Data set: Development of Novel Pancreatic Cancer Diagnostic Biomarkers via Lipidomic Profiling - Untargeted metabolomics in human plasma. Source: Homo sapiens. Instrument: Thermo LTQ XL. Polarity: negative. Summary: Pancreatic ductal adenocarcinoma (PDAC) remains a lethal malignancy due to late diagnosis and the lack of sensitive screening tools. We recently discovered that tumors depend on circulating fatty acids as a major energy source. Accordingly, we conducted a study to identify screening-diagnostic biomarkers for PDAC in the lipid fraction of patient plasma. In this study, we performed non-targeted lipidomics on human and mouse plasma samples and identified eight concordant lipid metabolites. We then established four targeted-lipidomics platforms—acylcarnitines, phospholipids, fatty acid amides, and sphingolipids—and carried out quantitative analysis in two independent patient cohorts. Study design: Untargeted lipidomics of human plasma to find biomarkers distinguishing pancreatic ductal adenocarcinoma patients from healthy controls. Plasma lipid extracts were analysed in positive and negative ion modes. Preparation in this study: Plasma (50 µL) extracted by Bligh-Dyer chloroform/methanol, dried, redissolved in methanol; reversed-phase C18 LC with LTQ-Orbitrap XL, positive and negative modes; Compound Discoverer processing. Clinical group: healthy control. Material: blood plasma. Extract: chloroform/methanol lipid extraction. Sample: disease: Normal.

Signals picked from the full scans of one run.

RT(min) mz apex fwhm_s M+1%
1.34 249.0 4.5e5 7 -
1.34 306.9 2.4e5 5 -
1.34 129.0 2.4e5 5 -
1.39 269.0 4.3e5 18 -
1.40 147.0 4.4e5 8 -
1.40 420.2 2.0e5 3 -
1.41 91.0 6.1e5 21 -
1.41 89.0 5.6e5 9 -
1.41 205.0 1.6e5 4 -
1.43 167.0 4.0e5 7 -
1.44 150.9 4.8e5 17 -
1.44 152.9 4.7e5 17 -
1.44 270.8 2.0e5 8 -
1.44 266.8 1.9e5 8 -
1.46 210.8 2.6e5 14 -
1.46 108.9 1.5e5 5 -
1.49 195.8 4.7e5 23 -
1.49 199.8 3.0e5 26 -
1.49 367.2 2.2e5 2 -
1.49 129.1 2.2e5 4 -
1.53 160.8 1.2e6 23 -
1.53 162.8 1.0e6 29 -
1.53 197.8 6.3e5 25 -
1.53 164.8 3.4e5 28 -
1.61 397.2 1.5e5 2 -
1.89 420.2 4.5e6 9 23
1.89 410.2 3.7e6 18 23
1.89 374.2 5.4e5 10 -
1.95 239.1 2.0e5 6 -
2.06 344.0 9.8e4 3 -
2.09 154.9 9.6e4 4 -
2.10 205.0 1.7e6 13 10
2.10 161.0 1.7e5 8 -
2.21 329.2 2.5e5 9 -
2.21 344.0 1.1e5 42 -
2.24 293.2 8.4e5 9 17
2.24 191.1 3.9e5 8 -
2.29 219.8 1.5e5 25 -
2.30 91.0 3.2e5 10 -
2.30 380.1 1.1e5 4 -
